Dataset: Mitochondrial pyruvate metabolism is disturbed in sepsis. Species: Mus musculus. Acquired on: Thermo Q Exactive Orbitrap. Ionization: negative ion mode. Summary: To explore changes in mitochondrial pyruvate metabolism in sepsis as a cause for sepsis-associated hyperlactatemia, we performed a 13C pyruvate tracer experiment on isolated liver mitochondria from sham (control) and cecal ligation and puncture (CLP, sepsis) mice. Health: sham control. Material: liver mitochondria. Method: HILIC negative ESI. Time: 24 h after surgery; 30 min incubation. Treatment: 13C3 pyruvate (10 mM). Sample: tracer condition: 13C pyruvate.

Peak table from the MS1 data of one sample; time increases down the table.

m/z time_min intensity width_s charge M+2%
250.048 15.42 5.1e5 21 - -
136.077 15.44 6.8e5 131 - -
146.090 15.45 8.0e5 41 - -
272.113 15.46 1.6e6 34 1 -
254.059 15.46 1.1e6 22 - -
125.061 15.47 2.8e6 41 1 -
228.123 15.47 2.4e6 35 1 -
127.076 15.47 1.9e6 119 - -
116.928 15.52 1.5e7 2 - -
280.157 15.57 1.8e6 30 1 -
664.116 15.57 6.1e5 24 1 -
130.944 15.62 1.2e7 5 - -
143.035 15.62 8.9e6 31 1 -
121.029 15.62 4.2e6 59 - -
99.045 15.62 2.0e6 33 - -
219.050 15.63 6.2e5 69 - -
141.017 15.64 1.5e7 10 - -
130.944 15.68 1.1e7 2 - -
155.002 15.69 5.1e6 38 - -
130.944 15.73 1.1e7 2 - -
147.030 15.73 1.3e6 5 - -
130.944 15.79 1.1e7 6 - -
100.933 15.79 7.3e6 137 - -
226.071 15.79 2.0e6 33 - -
286.237 15.79 6.2e5 59 - -
173.009 15.85 3.7e6 24 1 -
263.139 15.87 1.4e6 24 - -
141.017 15.89 1.2e7 6 - -
101.061 15.89 1.0e6 61 - -
99.081 15.89 8.8e5 51 - -
426.020 15.91 2.6e6 22 - -
130.944 15.95 1.2e7 3 - -
147.030 15.96 1.3e6 6 - -
154.087 15.98 1.9e6 101 - -
130.944 15.99 1.2e7 6 - -
141.017 15.99 1.2e7 12 - -
147.030 16.00 1.3e6 9 - -
742.066 16.07 7.3e5 20 - -
100.933 16.10 7.6e6 16 - -
116.921 16.10 3.0e6 26 - -
100.933 16.15 7.7e6 9 - -
157.087 16.16 1.2e7 8 - -
157.087 16.20 1.2e7 6 - -
159.102 16.20 1.2e7 8 - -
131.071 16.20 1.8e6 52 - -
147.030 16.20 1.2e6 8 - -
298.068 16.21 2.6e6 20 1 -
320.050 16.22 4.7e5 19 - -
90.019 16.26 7.7e6 3 - -
147.030 16.26 1.2e6 6 - -
172.098 16.28 7.6e6 26 - -
155.071 16.29 1.5e7 21 - -
130.944 16.29 1.2e7 15 - -
87.044 16.30 7.7e5 2 - -
173.101 16.30 6.7e5 40 - -
90.019 16.33 8.3e6 15 - -
142.124 16.33 1.3e6 159 1 -
147.030 16.38 1.2e6 8 - -
241.105 16.39 6.2e5 41 - -
157.087 16.41 1.4e7 8 - -
198.113 16.44 1.5e6 75 - -
141.017 16.46 1.1e7 13 - -
175.061 16.46 1.0e7 26 1 -
100.933 16.46 8.0e6 15 - -
116.921 16.46 3.2e6 93 - -
270.133 16.46 2.9e6 58 1 -
258.133 16.50 1.9e6 48 - -
193.026 16.50 1.5e6 4 - -
195.033 16.53 2.1e6 3 - -
147.030 16.53 1.2e6 5 - -
289.184 16.54 4.7e5 87 - -
288.180 16.58 3.1e6 99 - -
369.274 16.58 5.2e5 34 1 -
174.104 16.59 5.7e5 26 - -
141.017 16.60 1.1e7 10 - -
101.024 16.60 6.6e6 93 - -
197.039 16.60 4.9e6 15 - -
196.036 16.60 3.4e6 20 - -
191.019 16.60 1.5e7 28 1 -
130.944 16.60 1.1e7 6 - -
159.030 16.60 1.0e7 16 1 -
90.019 16.60 7.6e6 78 - -
115.040 16.60 5.7e6 423 - -
193.026 16.60 5.4e6 20 - -
111.081 16.60 5.2e6 20 1 -
195.033 16.60 3.6e6 6 - -
194.029 16.60 1.9e6 19 - -
147.030 16.60 1.2e6 5 - -
239.089 16.63 4.7e5 41 - -
100.933 16.64 7.5e6 15 - -
224.128 16.64 2.8e6 49 1 -
111.009 16.64 1.5e6 48 - -
97.029 16.65 1.3e6 39 - -
155.071 16.72 1.5e7 15 - -
147.030 16.77 1.2e6 13 - -
125.024 16.78 9.0e5 66 - -
100.933 16.79 7.2e6 2 - -
130.944 16.80 1.2e7 8 - -
159.030 16.80 9.9e6 20 - -
157.087 16.89 1.3e7 7 - -
157.087 16.95 1.2e7 6 - -
147.030 16.98 1.2e6 21 - -
157.087 17.05 1.0e7 16 - -
129.056 17.06 1.0e7 23 - -
130.944 17.08 1.2e7 3 - -
100.933 17.08 7.9e6 29 - -
159.102 17.12 1.2e7 3 - -
130.944 17.17 1.2e7 3 - -
305.043 17.18 1.4e6 30 - -
284.113 17.18 7.1e5 44 1 -
193.026 17.18 4.9e5 15 - -
144.066 17.23 5.6e6 45 - -
226.069 17.23 5.7e5 42 - -
147.030 17.23 9.9e5 3 - -
147.030 17.26 1.1e6 6 - -
130.944 17.38 1.2e7 4 - -
171.085 17.38 6.4e5 44 - -
129.056 17.40 1.1e7 5 - -
130.944 17.41 1.1e7 3 - -
170.082 17.41 7.2e6 53 - -
161.045 17.41 4.6e6 93 - -
159.066 17.41 1.3e6 64 - -
147.030 17.41 1.1e6 5 - -
141.017 17.42 1.1e7 9 - -
286.128 17.43 1.1e6 43 - -
129.056 17.44 1.2e7 4 - -
130.944 17.44 1.1e7 4 - -
282.097 17.51 7.1e5 38 - -
165.019 17.53 1.3e6 27 - -
145.087 17.54 9.3e6 45 - -
146.090 17.56 7.1e5 42 - -
130.944 17.61 1.1e7 3 - -
141.017 17.62 1.2e7 12 - -
147.030 17.62 1.2e6 12 - -
175.097 17.71 6.0e6 38 1 -
187.097 17.71 4.0e6 88 - -
147.030 17.71 1.1e6 5 - -
130.944 17.72 1.2e7 14 - -
167.035 17.72 1.0e6 28 - -
129.056 17.73 1.3e7 3 1 1
129.056 17.75 1.5e7 6 1 -
143.108 17.75 3.4e6 44 - -
286.164 17.75 2.1e6 59 1 -
352.156 17.75 1.9e6 297 - -
274.165 17.75 1.1e6 56 1 -
129.056 17.83 1.3e7 3 - -
182.118 17.84 1.4e6 53 - -
116.928 17.85 1.5e7 9 - -
147.030 17.85 1.2e6 14 - -
128.108 17.91 7.0e5 45 - -
157.050 17.92 1.4e6 39 1 -
141.019 17.93 4.8e5 3 - -
116.928 17.97 1.5e7 3 - -
130.944 17.97 1.2e7 12 - -
205.035 17.98 5.2e5 27 - -
147.030 18.04 1.1e6 8 - -
141.017 18.08 1.3e7 2 - -
243.170 18.15 3.3e6 38 1 -
130.944 18.18 1.2e7 9 - -
147.030 18.18 1.1e6 8 - -
116.928 18.20 1.5e7 9 - -
161.045 18.21 4.4e6 69 - -
90.019 18.22 6.8e6 137 - -
116.928 18.33 1.5e7 10 - -
147.030 18.33 1.2e6 3 - -
116.928 18.37 1.4e7 3 - -
147.030 18.39 1.1e6 5 - -
137.024 18.39 1.0e6 42 - -
228.087 18.44 5.8e5 55 - -
130.944 18.45 1.1e7 14 - -
195.150 18.45 5.7e5 38 - -
147.030 18.49 1.1e6 6 - -
147.030 18.55 1.1e6 3 - -
426.020 18.56 7.5e5 28 1 -
155.002 18.57 5.6e6 308 - -
130.944 18.58 1.1e7 4 - -
154.051 18.58 9.2e5 38 - -
116.928 18.62 1.5e7 3 - -
130.944 18.67 1.1e7 9 - -
272.070 18.73 5.5e5 33 - -
130.944 18.77 1.2e7 3 - -
147.030 18.78 1.2e6 3 - -
147.030 18.86 1.1e6 5 - -
131.046 18.87 4.8e5 52 - -
147.030 18.89 1.1e6 2 - -
116.928 18.90 1.3e7 3 - -
212.092 18.90 1.0e6 140 - -
130.944 18.97 1.2e7 9 - -
147.030 18.97 1.3e6 5 - -
116.928 18.98 1.4e7 3 - -
260.149 19.04 1.1e6 73 1 -
116.928 19.05 1.4e7 5 - -
178.087 19.05 1.3e6 54 - -
492.131 19.06 1.8e6 24 1 -
147.030 19.06 1.2e6 5 - -
130.944 19.09 1.1e7 2 - -
490.125 19.11 4.9e5 27 - -
113.022 19.13 1.1e6 185 - -
130.944 19.15 1.1e7 6 - -
147.030 19.15 1.2e6 5 - -
116.928 19.16 1.5e7 5 - -
103.040 19.16 6.1e6 194 - -
147.030 19.18 1.2e6 4 - -
296.185 19.18 5.7e5 74 - -
130.944 19.24 1.2e7 5 1 -
116.928 19.29 1.4e7 19 - -
157.087 19.30 9.3e6 49 1 -
130.944 19.32 1.2e7 4 - -
147.030 19.32 1.3e6 9 - -
99.081 19.32 1.2e6 41 - -
171.066 19.37 3.7e6 33 1 -
163.040 19.37 1.7e6 33 - -
147.030 19.42 1.3e6 3 - -
239.139 19.43 1.2e6 37 - -
169.062 19.43 8.7e5 27 - -
240.087 19.43 5.8e5 41 - -
285.181 19.43 5.6e5 48 - -
282.133 19.43 5.2e5 41 - -
147.030 19.47 1.2e6 3 - -
172.098 19.55 4.8e6 138 - -
141.092 19.55 2.5e6 123 1 -
222.149 19.55 5.9e5 97 - -
241.072 19.55 5.3e5 19 - -
199.097 19.55 4.8e5 42 - -
116.928 19.60 1.2e7 3 - -
130.944 19.66 1.1e7 5 - -
286.237 19.69 7.7e5 62 - -
116.928 19.71 1.4e7 10 - -
187.097 19.71 4.8e6 35 1 -
151.076 19.71 5.9e5 20 - -
135.045 19.72 1.2e7 10 1 -
686.140 19.72 1.6e6 24 1 -
272.070 19.72 7.1e5 20 - -
203.128 19.72 6.2e5 84 - -
195.100 19.72 5.7e5 33 - -
130.944 19.75 1.1e7 4 - -
113.097 19.80 1.3e7 35 1 -
108.996 19.80 1.5e6 159 - -
147.030 19.80 1.4e6 8 - -
116.928 19.84 1.2e7 3 - -
130.944 19.87 1.1e7 5 - -
147.030 19.87 1.3e6 4 - -
250.107 19.88 3.6e6 41 1 -
171.102 19.94 3.8e6 44 1 -
116.928 19.95 1.3e7 8 - -
130.944 19.95 1.2e7 5 - -
116.928 20.02 1.2e7 3 - -
100.077 20.02 4.9e5 32 - -
169.087 20.08 1.4e6 106 - -
147.041 20.10 1.1e6 29 - -
116.928 20.11 1.2e7 6 - -
214.108 20.12 2.4e6 53 - -
125.097 20.12 8.7e5 84 - -
147.030 20.15 1.4e6 17 - -
141.017 20.16 1.5e7 18 - -
116.928 20.16 1.3e7 8 - -
154.124 20.17 9.2e5 28 - -
256.227 20.19 8.2e5 39 - -
147.030 20.23 1.6e6 3 - -
130.944 20.24 1.3e7 16 - -
116.928 20.38 1.2e7 21 - -
130.944 20.38 1.2e7 6 - -
200.129 20.38 4.1e6 32 1 -
147.030 20.38 1.5e6 10 - -
189.076 20.38 5.6e5 35 - -
130.944 20.45 1.2e7 2 - -
159.102 20.46 1.5e7 8 - -
147.030 20.46 1.5e6 3 - -
130.944 20.49 1.1e7 2 - -
147.030 20.50 1.5e6 18 - -
169.017 20.50 1.4e6 628 - -
303.137 20.53 9.5e5 17 - -
191.019 20.61 2.3e6 27 - -
505.988 20.61 5.1e5 33 - -
345.084 20.61 4.6e5 20 - -
318.510 20.62 2.6e6 3 - -
638.030 20.64 6.6e6 17 1 -
784.147 20.64 4.4e6 17 - -
88.988 20.64 8.6e5 41 - -
141.017 20.66 1.0e7 3 - -
785.151 20.67 1.3e6 18 1 -
660.012 20.67 6.9e5 19 - -
134.894 20.68 5.0e5 22 - -
272.113 20.69 1.0e6 69 - -
130.944 20.70 1.1e7 7 - -
141.017 20.70 1.0e7 2 - -
182.118 20.70 5.9e6 44 - -
277.154 20.75 1.6e6 21 - -
161.107 20.77 8.5e5 25 - -
183.121 20.77 6.8e5 38 - -
159.106 20.80 6.8e5 14 - -
142.123 20.83 1.1e7 8 - -
184.097 20.84 3.8e6 28 1 -
241.105 20.84 1.3e6 27 - -
168.103 20.84 8.4e5 50 - -
295.201 20.87 7.1e5 29 - -
142.123 20.90 1.4e7 4 1 -
730.157 20.90 1.8e6 17 1 -
279.206 20.91 3.4e6 27 - -
339.226 20.91 2.0e6 24 1 -
187.116 20.91 7.4e5 28 - -
159.106 20.93 6.4e5 3 - -
253.118 20.95 6.1e5 24 - -
168.066 20.96 1.2e6 62 - -
122.061 20.96 7.3e5 44 - -
137.084 20.96 6.0e5 27 - -
130.944 20.97 1.2e7 5 - -
116.928 20.97 1.2e7 27 - -
141.017 20.97 1.1e7 12 - -
186.113 20.97 7.4e6 32 - -
256.118 20.97 2.0e6 132 1 -
147.030 20.97 1.5e6 48 - -
280.210 20.98 5.7e5 25 - -
159.106 20.98 5.7e5 7 - -
115.076 21.02 1.4e6 40 - -
130.944 21.03 1.2e7 3 - -
313.211 21.04 1.4e6 36 1 -
187.061 21.06 1.1e6 55 - -
130.944 21.07 1.2e7 4 - -
185.027 21.09 4.7e6 30 1 5
253.191 21.10 7.0e5 33 - -
744.082 21.11 9.8e5 17 1 -
424.153 21.11 5.8e5 17 - -
144.103 21.13 8.6e5 97 - -
130.944 21.15 1.3e7 3 - -
212.165 21.15 3.9e6 37 - -
272.185 21.15 1.9e6 38 - -
157.087 21.16 1.4e7 6 - -
302.195 21.17 7.8e5 42 - -
213.168 21.20 5.1e5 30 - -
130.944 21.21 1.3e7 5 - -
243.123 21.21 6.5e5 27 - -
312.180 21.23 8.5e5 25 1 -
227.128 21.25 2.2e6 21 - -
326.195 21.25 1.2e6 27 - -
245.138 21.26 5.1e5 29 - -
352.156 21.31 1.6e6 31 - -
130.944 21.32 1.3e7 5 - -
252.123 21.32 1.4e6 35 - -
286.237 21.33 1.9e6 32 - -
215.092 21.34 5.3e5 22 - -
130.944 21.35 1.4e7 9 - -
113.097 21.35 8.2e6 21 1 -
143.071 21.35 2.7e6 27 - -
239.089 21.35 7.2e5 22 - -
116.928 21.36 1.2e7 19 - -
246.134 21.36 8.6e5 23 - -
271.154 21.36 6.6e5 42 - -
198.077 21.36 4.8e5 264 - -
158.090 21.38 2.6e6 22 - -
87.009 21.39 6.3e6 475 - -
214.144 21.41 2.1e6 23 1 -
269.113 21.41 6.8e5 23 - -
210.149 21.43 1.1e7 25 1 -
253.050 21.46 5.0e5 17 - -
214.108 21.47 2.3e6 34 1 -
244.118 21.47 1.2e6 33 - -
130.087 21.50 6.2e5 82 - -
130.944 21.50 1.2e7 2 - -
244.154 21.51 1.1e7 21 - -
130.944 21.54 1.3e7 6 - -
245.158 21.55 1.5e6 20 - -
298.237 21.60 7.2e5 23 - -
464.104 21.60 5.9e5 83 - -
147.030 21.61 8.9e5 2 - -
174.077 21.61 6.3e5 19 - -
173.082 21.62 3.3e6 24 - -
298.128 21.62 6.5e5 33 - -
821.182 21.67 1.6e6 13 1 -
128.108 21.70 1.8e6 22 - -
395.147 21.70 6.8e5 83 - -
342.565 21.70 4.8e5 11 - -
147.030 21.71 8.9e5 18 - -
242.103 21.73 9.2e5 35 - -
216.123 21.75 1.2e6 20 - -
184.097 21.76 4.5e6 23 1 -
213.132 21.76 3.6e6 19 - -
130.944 21.77 1.3e7 9 - -
171.102 21.77 5.3e6 35 1 -
153.056 21.77 2.0e6 102 - -
277.154 21.77 1.4e6 17 1 -
230.139 21.83 1.4e6 23 - -
317.206 21.83 5.6e5 31 - -
441.296 21.83 4.7e5 17 - -
288.180 21.84 1.2e7 36 - -
274.165 21.84 1.7e6 32 - -
192.139 21.84 1.5e6 30 1 -
264.136 21.84 7.5e5 24 - -
156.103 21.85 1.4e7 34 1 -
280.154 21.89 9.2e5 32 - -
289.183 21.90 1.9e6 34 - -
130.944 21.91 1.2e7 3 - -
147.020 21.91 8.2e5 682 - -
194.118 21.92 6.5e5 26 - -
130.944 21.96 1.2e7 5 - -
211.097 21.97 4.7e5 36 - -
311.138 22.06 6.8e5 16 - -
272.185 22.08 5.9e6 24 1 -
130.944 22.12 1.2e7 8 1 -
284.222 22.12 4.1e6 27 - -
